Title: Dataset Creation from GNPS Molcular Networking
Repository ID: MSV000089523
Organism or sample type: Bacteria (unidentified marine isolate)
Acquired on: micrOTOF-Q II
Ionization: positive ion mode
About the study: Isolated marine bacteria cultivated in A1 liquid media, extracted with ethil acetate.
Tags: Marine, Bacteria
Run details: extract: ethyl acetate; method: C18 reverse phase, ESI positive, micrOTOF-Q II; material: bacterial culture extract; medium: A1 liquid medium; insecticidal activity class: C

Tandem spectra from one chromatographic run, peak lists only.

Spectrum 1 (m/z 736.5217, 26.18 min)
| m/z | rel. int. |
|---|---|
| 109.097 | 33 |
| 261.222 | 83 |
| 262.220 | 34 |
| 343.130 | 47 |
| 425.221 | 35 |
| 440.128 | 43 |
| 491.335 | 48 |
| 548.365 | 33 |
| 719.494 | 215 |
| 720.490 | 121 |
| 721.500 | 33 |
| 733.530 | 96 |
| 734.541 | 81 |
| 736.518 | 999 |

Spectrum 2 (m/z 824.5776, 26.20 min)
| m/z | rel. int. |
|---|---|
| 261.230 | 173 |
| 277.199 | 136 |
| 305.244 | 117 |
| 323.290 | 115 |
| 365.177 | 178 |
| 418.126 | 139 |
| 434.773 | 127 |
| 435.220 | 107 |
| 443.344 | 112 |
| 579.247 | 161 |
| 807.551 | 180 |
| 808.539 | 463 |
| 809.557 | 134 |
| 824.568 | 999 |

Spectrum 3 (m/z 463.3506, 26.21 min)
| m/z | rel. int. |
|---|---|
| 91.046 | 151 |
| 94.061 | 165 |
| 121.088 | 327 |
| 267.184 | 174 |
| 291.190 | 228 |
| 309.172 | 154 |
| 331.209 | 202 |
| 398.217 | 176 |
| 425.352 | 159 |
| 427.264 | 162 |
| 429.291 | 239 |
| 430.281 | 179 |
| 444.251 | 999 |
| 461.313 | 535 |

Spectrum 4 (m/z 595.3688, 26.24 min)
| m/z | rel. int. |
|---|---|
| 105.069 | 999 |
| 106.072 | 159 |
| 277.149 | 38 |
| 301.137 | 83 |
| 315.153 | 101 |
| 316.142 | 45 |
| 329.187 | 41 |
| 343.131 | 94 |
| 417.242 | 32 |
| 477.283 | 73 |
| 529.330 | 43 |
| 576.098 | 28 |
| 592.398 | 45 |
| 593.375 | 39 |

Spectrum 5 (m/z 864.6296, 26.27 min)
| m/z | rel. int. |
|---|---|
| 89.053 | 279 |
| 125.090 | 261 |
| 270.031 | 999 |
| 301.297 | 195 |
| 302.283 | 305 |
| 316.177 | 181 |
| 322.287 | 199 |
| 341.219 | 190 |
| 413.191 | 217 |
| 446.091 | 212 |
| 481.350 | 221 |
| 539.361 | 203 |
| 848.614 | 544 |
| 849.633 | 252 |

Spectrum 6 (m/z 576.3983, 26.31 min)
| m/z | rel. int. |
|---|---|
| 103.056 | 27 |
| 105.068 | 301 |
| 145.090 | 18 |
| 166.038 | 20 |
| 270.014 | 18 |
| 287.007 | 18 |
| 287.168 | 20 |
| 288.080 | 19 |
| 296.158 | 20 |
| 301.144 | 84 |
| 321.234 | 25 |
| 357.205 | 28 |
| 574.370 | 23 |
| 576.397 | 999 |

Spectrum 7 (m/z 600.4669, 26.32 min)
| m/z | rel. int. |
|---|---|
| 105.070 | 100 |
| 130.053 | 63 |
| 149.021 | 129 |
| 293.174 | 258 |
| 294.177 | 86 |
| 301.148 | 137 |
| 356.239 | 73 |
| 395.264 | 69 |
| 415.254 | 999 |
| 416.259 | 86 |
| 583.422 | 78 |
| 584.467 | 80 |
| 598.525 | 63 |
| 600.464 | 416 |

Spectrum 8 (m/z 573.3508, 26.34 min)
| m/z | rel. int. |
|---|---|
| 103.053 | 54 |
| 105.070 | 999 |
| 106.069 | 43 |
| 277.246 | 30 |
| 301.135 | 141 |
| 302.135 | 32 |
| 329.183 | 50 |
| 373.216 | 38 |
| 374.221 | 51 |
| 477.266 | 58 |
| 479.407 | 56 |
| 513.263 | 46 |
| 554.415 | 34 |
| 571.449 | 52 |

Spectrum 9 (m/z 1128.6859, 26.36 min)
| m/z | rel. int. |
|---|---|
| 103.048 | 60 |
| 105.066 | 777 |
| 133.086 | 69 |
| 270.026 | 66 |
| 327.167 | 52 |
| 329.192 | 287 |
| 330.180 | 108 |
| 343.135 | 68 |
| 355.203 | 50 |
| 373.203 | 57 |
| 423.289 | 52 |
| 523.250 | 53 |
| 1126.767 | 52 |
| 1128.682 | 999 |

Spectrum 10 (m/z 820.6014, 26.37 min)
| m/z | rel. int. |
|---|---|
| 301.286 | 35 |
| 302.275 | 37 |
| 309.187 | 47 |
| 398.247 | 46 |
| 423.309 | 170 |
| 432.791 | 36 |
| 501.272 | 39 |
| 523.249 | 36 |
| 638.419 | 51 |
| 803.572 | 139 |
| 804.566 | 283 |
| 805.567 | 123 |
| 807.530 | 47 |
| 820.598 | 999 |

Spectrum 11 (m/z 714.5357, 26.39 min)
| m/z | rel. int. |
|---|---|
| 99.072 | 53 |
| 316.117 | 124 |
| 356.767 | 54 |
| 360.090 | 56 |
| 395.010 | 60 |
| 416.277 | 52 |
| 417.236 | 55 |
| 423.295 | 181 |
| 425.194 | 74 |
| 527.313 | 68 |
| 697.503 | 119 |
| 700.524 | 62 |
| 712.467 | 58 |
| 714.531 | 999 |

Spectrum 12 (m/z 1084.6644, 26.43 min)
| m/z | rel. int. |
|---|---|
| 103.061 | 48 |
| 105.069 | 280 |
| 106.072 | 42 |
| 133.085 | 94 |
| 251.143 | 27 |
| 327.158 | 32 |
| 329.191 | 227 |
| 343.125 | 71 |
| 344.133 | 58 |
| 484.148 | 29 |
| 583.357 | 29 |
| 663.278 | 33 |
| 1067.625 | 34 |
| 1084.655 | 999 |

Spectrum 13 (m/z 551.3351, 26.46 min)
| m/z | rel. int. |
|---|---|
| 105.068 | 999 |
| 106.076 | 127 |
| 169.930 | 42 |
| 270.027 | 58 |
| 301.139 | 45 |
| 329.183 | 135 |
| 343.127 | 262 |
| 355.273 | 44 |
| 371.227 | 57 |
| 404.225 | 68 |
| 473.257 | 50 |
| 529.301 | 51 |
| 548.449 | 48 |
| 549.416 | 56 |

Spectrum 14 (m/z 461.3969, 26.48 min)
| m/z | rel. int. |
|---|---|
| 91.046 | 199 |
| 95.082 | 215 |
| 105.067 | 364 |
| 107.082 | 167 |
| 109.099 | 250 |
| 119.083 | 158 |
| 125.094 | 167 |
| 271.158 | 155 |
| 273.261 | 174 |
| 315.184 | 427 |
| 316.182 | 999 |
| 425.370 | 274 |
| 442.311 | 186 |
| 443.377 | 338 |

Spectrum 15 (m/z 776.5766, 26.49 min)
| m/z | rel. int. |
|---|---|
| 133.084 | 39 |
| 301.273 | 27 |
| 309.185 | 15 |
| 397.236 | 14 |
| 441.267 | 13 |
| 479.302 | 16 |
| 501.276 | 19 |
| 591.373 | 31 |
| 627.486 | 14 |
| 759.544 | 195 |
| 760.549 | 165 |
| 761.551 | 34 |
| 763.537 | 15 |
| 776.571 | 999 |

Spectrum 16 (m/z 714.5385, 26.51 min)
| m/z | rel. int. |
|---|---|
| 103.035 | 29 |
| 115.072 | 37 |
| 157.125 | 25 |
| 281.175 | 50 |
| 283.167 | 35 |
| 309.229 | 31 |
| 331.244 | 69 |
| 413.256 | 27 |
| 465.350 | 27 |
| 697.509 | 216 |
| 698.508 | 63 |
| 712.429 | 54 |
| 712.546 | 39 |
| 714.530 | 999 |

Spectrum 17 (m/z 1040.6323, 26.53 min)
| m/z | rel. int. |
|---|---|
| 103.050 | 48 |
| 105.069 | 616 |
| 106.073 | 104 |
| 133.080 | 34 |
| 270.038 | 46 |
| 327.176 | 68 |
| 329.190 | 142 |
| 330.184 | 82 |
| 371.215 | 34 |
| 373.215 | 80 |
| 519.406 | 101 |
| 520.413 | 33 |
| 1023.597 | 35 |
| 1040.629 | 999 |

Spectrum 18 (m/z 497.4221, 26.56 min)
| m/z | rel. int. |
|---|---|
| 95.079 | 240 |
| 107.082 | 295 |
| 119.087 | 208 |
| 130.040 | 999 |
| 131.043 | 230 |
| 273.258 | 309 |
| 287.241 | 226 |
| 357.314 | 252 |
| 375.324 | 187 |
| 425.375 | 733 |
| 426.374 | 181 |
| 443.386 | 462 |
| 461.389 | 321 |
| 462.395 | 180 |

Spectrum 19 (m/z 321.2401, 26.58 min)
| m/z | rel. int. |
|---|---|
| 91.046 | 196 |
| 107.076 | 623 |
| 111.087 | 237 |
| 119.082 | 865 |
| 121.095 | 237 |
| 122.133 | 154 |
| 123.073 | 252 |
| 276.225 | 304 |
| 277.249 | 206 |
| 278.086 | 191 |
| 287.235 | 999 |
| 288.229 | 407 |
| 303.166 | 185 |
| 319.145 | 180 |

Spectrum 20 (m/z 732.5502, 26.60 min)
| m/z | rel. int. |
|---|---|
| 117.085 | 11 |
| 133.094 | 13 |
| 261.223 | 11 |
| 301.269 | 37 |
| 309.189 | 34 |
| 321.236 | 10 |
| 353.221 | 14 |
| 547.334 | 25 |
| 715.519 | 279 |
| 716.523 | 124 |
| 717.519 | 31 |
| 718.543 | 11 |
| 719.481 | 34 |
| 732.546 | 999 |

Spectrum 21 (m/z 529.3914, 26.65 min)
| m/z | rel. int. |
|---|---|
| 105.067 | 999 |
| 106.075 | 121 |
| 273.145 | 425 |
| 287.148 | 107 |
| 327.187 | 151 |
| 383.314 | 162 |
| 384.309 | 295 |
| 501.378 | 115 |
| 502.381 | 111 |
| 511.371 | 729 |
| 512.382 | 226 |
| 513.277 | 139 |
| 527.341 | 129 |
| 529.398 | 191 |

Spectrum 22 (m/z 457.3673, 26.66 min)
| m/z | rel. int. |
|---|---|
| 93.074 | 66 |
| 102.090 | 200 |
| 103.048 | 64 |
| 121.063 | 102 |
| 133.083 | 101 |
| 291.233 | 149 |
| 315.180 | 999 |
| 316.186 | 117 |
| 321.242 | 233 |
| 337.100 | 69 |
| 439.367 | 102 |
| 441.331 | 117 |
| 455.331 | 121 |
| 455.389 | 139 |

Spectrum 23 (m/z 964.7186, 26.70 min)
| m/z | rel. int. |
|---|---|
| 117.095 | 999 |
| 343.137 | 891 |
| 352.288 | 626 |
| 363.293 | 626 |
| 407.304 | 722 |
| 457.093 | 710 |
| 513.372 | 554 |
| 520.381 | 566 |
| 541.305 | 578 |
| 565.398 | 626 |
| 631.341 | 782 |
| 822.402 | 650 |
| 948.680 | 614 |
| 949.650 | 602 |

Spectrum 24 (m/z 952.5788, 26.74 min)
| m/z | rel. int. |
|---|---|
| 103.054 | 255 |
| 105.069 | 999 |
| 106.076 | 243 |
| 121.065 | 324 |
| 271.162 | 216 |
| 301.801 | 216 |
| 323.247 | 297 |
| 329.183 | 366 |
| 374.222 | 374 |
| 417.236 | 193 |
| 433.282 | 185 |
| 569.129 | 193 |
| 614.328 | 189 |
| 639.388 | 193 |

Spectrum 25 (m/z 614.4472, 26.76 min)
| m/z | rel. int. |
|---|---|
| 103.039 | 206 |
| 104.041 | 99 |
| 270.034 | 70 |
| 301.258 | 88 |
| 339.206 | 82 |
| 383.226 | 51 |
| 429.235 | 169 |
| 551.410 | 51 |
| 595.469 | 51 |
| 597.431 | 356 |
| 598.438 | 110 |
| 599.430 | 54 |
| 612.529 | 333 |
| 614.451 | 999 |

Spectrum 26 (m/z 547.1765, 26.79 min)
| m/z | rel. int. |
|---|---|
| 107.037 | 74 |
| 109.121 | 84 |
| 135.072 | 79 |
| 149.086 | 90 |
| 270.025 | 217 |
| 291.229 | 427 |
| 354.296 | 95 |
| 385.228 | 108 |
| 403.235 | 306 |
| 509.286 | 86 |
| 529.374 | 282 |
| 530.383 | 151 |
| 545.337 | 102 |
| 547.170 | 999 |

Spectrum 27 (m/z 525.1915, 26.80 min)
| m/z | rel. int. |
|---|---|
| 263.995 | 78 |
| 277.009 | 138 |
| 278.002 | 88 |
| 291.030 | 66 |
| 327.197 | 139 |
| 328.204 | 84 |
| 333.079 | 104 |
| 445.205 | 68 |
| 457.312 | 50 |
| 483.379 | 68 |
| 509.401 | 299 |
| 523.284 | 132 |
| 523.437 | 128 |
| 525.187 | 999 |

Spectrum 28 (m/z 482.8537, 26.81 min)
| m/z | rel. int. |
|---|---|
| 108.084 | 300 |
| 133.080 | 423 |
| 283.174 | 699 |
| 284.185 | 344 |
| 291.203 | 591 |
| 327.206 | 354 |
| 403.250 | 285 |
| 423.296 | 369 |
| 445.279 | 271 |
| 462.304 | 359 |
| 465.369 | 674 |
| 466.373 | 566 |
| 480.306 | 999 |
| 480.492 | 354 |

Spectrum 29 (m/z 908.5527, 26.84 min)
| m/z | rel. int. |
|---|---|
| 105.069 | 999 |
| 106.083 | 288 |
| 118.096 | 200 |
| 131.055 | 234 |
| 331.192 | 234 |
| 411.362 | 219 |
| 501.290 | 205 |
| 533.354 | 219 |
| 568.438 | 219 |
| 615.277 | 249 |
| 745.123 | 322 |
| 865.902 | 200 |
| 892.579 | 205 |
| 894.488 | 258 |

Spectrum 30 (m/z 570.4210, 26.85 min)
| m/z | rel. int. |
|---|---|
| 103.038 | 848 |
| 258.265 | 120 |
| 270.033 | 708 |
| 283.181 | 146 |
| 301.284 | 169 |
| 327.180 | 131 |
| 339.196 | 145 |
| 343.220 | 126 |
| 372.206 | 148 |
| 378.261 | 105 |
| 385.204 | 569 |
| 551.389 | 108 |
| 553.414 | 999 |
| 554.404 | 221 |
